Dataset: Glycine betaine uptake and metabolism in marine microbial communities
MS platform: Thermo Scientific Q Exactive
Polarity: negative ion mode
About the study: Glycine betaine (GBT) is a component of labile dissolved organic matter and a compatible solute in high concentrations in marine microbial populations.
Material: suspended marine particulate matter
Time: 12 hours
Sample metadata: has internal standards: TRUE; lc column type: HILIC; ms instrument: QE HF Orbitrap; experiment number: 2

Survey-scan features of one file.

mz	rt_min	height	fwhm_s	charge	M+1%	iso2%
123.9009	17.54	1.2e5	22	-	-	-
108.0555	17.54	1.0e5	12	-	-	-
227.8978	17.57	2.1e5	37	-	-	-
213.0728	17.57	1.7e5	15	-	-	-
135.0554	17.57	1.7e5	10	-	-	-
160.0619	17.57	1.5e5	7	-	-	-
135.0666	17.57	1.3e5	14	-	-	-
151.0616	17.57	1.0e5	5	-	-	-
107.0370	17.59	1.4e5	15	-	-	-
100.0392	17.60	1.5e5	74	-	-	-
244.9035	17.60	1.4e5	10	-	-	-
101.0232	17.60	1.3e5	5	-	-	-
90.0085	17.62	7.8e5	15	-	-	-
120.0191	17.62	1.8e5	24	-	-	-
174.0665	17.62	1.8e5	17	-	-	-
227.8951	17.62	1.6e5	6	-	-	-
158.0351	17.62	1.3e5	6	-	-	-
243.0999	17.62	1.1e5	8	-	-	-
82.0286	17.64	6.6e5	7	-	-	-
112.9981	17.65	1.2e5	23	-	-	-
157.0114	17.65	1.1e5	17	-	-	-
61.0165	17.67	8.4e5	10	-	-	-
236.9146	17.67	1.4e5	8	-	-	-
190.9742	17.68	1.6e5	11	-	-	-
61.0022	17.70	5.5e5	7	-	-	-
198.9555	17.70	9.4e4	9	-	-	-
122.9664	17.70	8.9e4	12	-	-	-
110.0429	17.71	1.6e5	16	-	-	-
141.0003	17.71	1.2e5	21	-	-	-
204.0885	17.71	1.2e5	5	-	-	-
133.9841	17.71	9.0e4	6	-	-	-
122.0348	17.75	1.1e6	6	-	-	-
66.0085	17.75	1.0e6	4	-	-	-
124.0505	17.75	7.0e5	6	-	-	-
107.0239	17.75	6.2e5	5	-	-	-
108.0191	17.75	6.2e5	6	-	-	-
95.0239	17.75	6.1e5	7	-	-	-
121.0396	17.75	4.7e5	8	-	-	-
65.9972	17.75	4.3e5	10	-	-	-
138.0662	17.75	3.7e5	7	-	-	-
152.0456	17.75	3.3e5	5	-	-	-
166.0613	17.75	3.1e5	8	-	-	-
190.0728	17.75	3.1e5	8	-	-	-
137.0346	17.75	2.9e5	8	-	-	-
140.0455	17.75	2.3e5	6	-	-	-
138.0297	17.75	2.1e5	5	-	-	-
69.0081	17.75	1.9e5	11	-	-	-
96.0079	17.75	1.8e5	7	-	-	-
123.0188	17.75	1.7e5	4	-	-	-
94.0286	17.75	1.7e5	9	-	-	-
214.9332	17.75	1.5e5	9	-	-	-
178.0615	17.75	1.5e5	14	-	-	-
150.0300	17.75	1.5e5	20	-	-	-
162.0775	17.75	1.4e5	9	-	-	-
179.0567	17.75	1.2e5	18	-	-	-
162.9590	17.75	1.1e5	5	-	-	-
110.0235	17.75	1.1e5	8	-	-	-
134.0713	17.76	1.6e5	10	-	-	-
191.0567	17.76	1.6e5	21	-	-	-
225.0890	17.78	2.0e5	26	-	-	-
213.0891	17.78	1.7e5	7	-	-	-
348.8700	17.78	1.2e5	14	-	-	-
172.9761	17.82	2.3e5	34	-	-	-
272.9242	17.82	1.5e5	16	-	-	-
107.0370	17.84	1.4e5	8	-	-	-
163.0616	17.86	7.8e5	16	-	-	-
159.0667	17.86	5.1e5	9	-	-	-
145.0510	17.87	1.1e6	10	-	-	-
82.0286	17.87	6.8e5	9	-	-	-
97.0395	17.87	2.8e5	8	-	-	-
61.0269	17.87	2.7e5	36	-	-	-
280.9055	17.87	2.6e5	29	-	-	-
164.0457	17.87	1.8e5	14	-	-	-
139.0502	17.87	1.5e5	13	-	-	-
108.0385	17.87	1.5e5	11	-	-	-
133.0590	17.87	1.4e5	14	-	-	-
188.0571	17.87	1.4e5	12	-	-	-
304.9204	17.87	1.1e5	17	-	-	-
89.0231	17.87	8.6e4	7	-	-	-
105.9347	17.89	1.2e5	9	-	-	-
162.9592	17.89	1.0e5	15	-	-	-
92.0242	17.92	1.0e6	8	-	-	-
122.0348	17.92	9.7e5	8	-	-	-
148.0506	17.92	8.9e5	15	-	-	-
136.0506	17.92	8.4e5	9	-	-	-
61.0165	17.92	8.3e5	5	-	-	-
121.0508	17.92	7.4e5	15	-	-	-
171.0668	17.92	6.8e5	9	-	-	-
66.0085	17.92	6.2e5	9	-	-	-
108.0192	17.92	5.6e5	4	-	-	-
105.0446	17.92	5.6e5	10	-	-	-
130.0400	17.92	5.6e5	9	-	-	-
186.0779	17.92	4.6e5	15	-	-	-
175.0618	17.92	4.5e5	9	-	-	-
161.0460	17.92	3.4e5	13	-	-	-
67.0290	17.92	2.4e5	12	-	-	-
201.0777	17.92	2.4e5	12	-	-	-
96.0079	17.92	2.0e5	17	-	-	-
134.0714	17.92	1.8e5	8	-	-	-
84.0191	17.92	1.8e5	9	-	-	-
135.0554	17.92	1.7e5	5	-	-	-
206.9520	17.92	1.5e5	96	-	-	-
129.0910	17.92	1.5e5	44	-	-	-
160.0620	17.92	1.4e5	12	-	-	-
101.0232	17.92	1.4e5	32	-	-	-
127.0501	17.92	1.3e5	12	-	-	-
228.0888	17.92	1.3e5	12	-	-	-
161.0825	17.92	1.2e5	6	-	-	-
164.0820	17.93	1.5e5	6	-	-	-
123.0188	17.93	1.1e5	7	-	-	-
338.8963	17.93	1.0e5	6	-	-	-
61.0174	17.95	8.2e5	9	-	-	-
76.9687	17.95	1.1e5	26	-	-	-
205.0726	17.95	1.0e5	8	-	-	-
133.9840	17.95	9.5e4	12	-	-	-
214.9333	17.97	1.7e5	11	-	-	-
112.9980	17.97	1.2e5	20	-	-	-
123.9010	17.97	1.2e5	19	-	-	-
142.0401	17.97	9.2e4	8	-	-	-
115.0389	17.98	1.6e5	61	-	-	-
248.9222	17.98	1.1e5	6	-	-	-
61.0011	18.01	9.2e5	8	-	-	-
131.0353	18.01	7.8e5	6	-	-	-
130.0400	18.01	7.0e5	6	-	-	-
172.0621	18.01	3.2e5	11	-	-	-
89.0132	18.01	2.1e5	9	-	-	-
174.0665	18.01	1.8e5	13	-	-	-
110.0429	18.01	1.4e5	14	-	-	-
203.0931	18.01	1.3e5	13	-	-	-
253.9026	18.03	1.6e5	43	-	-	-
256.8903	18.03	9.7e4	10	-	-	-
60.8695	18.04	5.8e5	11	-	-	-
247.9119	18.04	1.2e5	11	-	-	-
128.0343	18.04	1.0e5	7	-	-	-
100.0028	18.04	1.0e5	12	-	-	-
203.9284	18.06	1.3e5	7	-	-	-
105.9347	18.08	1.3e5	24	-	-	-
101.0345	18.08	1.2e5	8	-	-	-
61.0103	18.08	1.1e5	5	-	-	-
107.0360	18.09	5.9e5	8	-	-	-
60.9785	18.11	2.1e5	8	-	-	-
146.0350	18.12	3.1e5	9	-	-	-
114.9351	18.12	1.5e5	48	-	-	-
191.0569	18.14	1.1e5	10	-	-	-
174.9734	18.14	9.1e4	10	-	-	-
124.0506	18.15	3.1e5	11	-	-	-
65.9972	18.15	2.2e5	11	-	-	-
60.9782	18.15	2.0e5	11	-	-	-
139.0503	18.15	1.4e5	10	-	-	-
127.0502	18.15	1.3e5	10	-	-	-
140.0455	18.15	1.2e5	11	-	-	-
188.9537	18.17	2.5e5	41	-	-	-
227.8946	18.17	2.0e5	27	-	-	-
61.0051	18.20	2.1e5	20	-	-	-
244.9033	18.20	1.8e5	18	-	-	-
63.9994	18.20	1.4e5	6	-	-	-
165.0186	18.22	1.3e5	20	-	-	-
136.0505	18.24	8.3e5	7	-	-	-
60.9786	18.24	2.1e5	9	-	-	-
137.0346	18.24	2.0e5	5	-	-	-
150.0299	18.24	1.8e5	10	-	-	-
164.0458	18.24	1.6e5	11	-	-	-
96.0555	18.24	1.6e5	24	-	-	-
134.0713	18.24	1.6e5	14	-	-	-
129.0910	18.24	1.2e5	36	-	-	-
121.0508	18.25	6.9e5	9	-	-	-
131.0352	18.25	6.5e5	7	-	-	-
118.0399	18.25	6.4e5	6	-	-	-
134.0349	18.25	6.3e5	8	-	-	-
105.0446	18.25	6.2e5	12	-	-	-
133.0509	18.25	3.9e5	7	-	-	-
147.0666	18.25	3.0e5	8	-	-	-
189.0775	18.25	2.9e5	8	-	-	-
146.0350	18.25	2.0e5	15	-	-	-
60.9732	18.25	1.4e5	12	-	-	-
166.0614	18.25	1.3e5	11	-	-	-
205.0725	18.25	1.3e5	7	-	-	-
211.9171	18.25	1.2e5	6	-	-	-
123.0189	18.25	1.2e5	11	-	-	-
120.0556	18.27	7.0e5	12	-	-	-
122.0348	18.27	6.7e5	7	-	-	-
172.0622	18.27	2.5e5	4	-	-	-
133.0397	18.27	2.4e5	5	-	-	-
228.0889	18.27	1.3e5	11	-	-	-
190.9742	18.27	1.1e5	14	-	-	-
204.0887	18.27	1.1e5	9	-	-	-
171.1382	18.27	1.0e5	19	-	-	-
134.9808	18.30	1.4e5	9	-	-	-
61.0174	18.33	6.7e5	11	-	-	-
61.0274	18.35	1.8e5	4	-	-	-
304.9203	18.35	1.2e5	11	-	-	-
162.9592	18.38	1.1e5	9	-	-	-
80.0105	18.40	1.4e5	31	-	-	-
63.9994	18.40	1.4e5	12	-	-	-
112.9981	18.40	9.5e4	10	-	-	-
101.0232	18.41	1.1e5	9	-	-	-
265.9102	18.43	2.6e5	5	-	-	-
145.0509	18.44	9.8e5	7	-	-	-
136.0505	18.44	7.7e5	5	-	-	-
82.0286	18.44	5.8e5	5	-	-	-
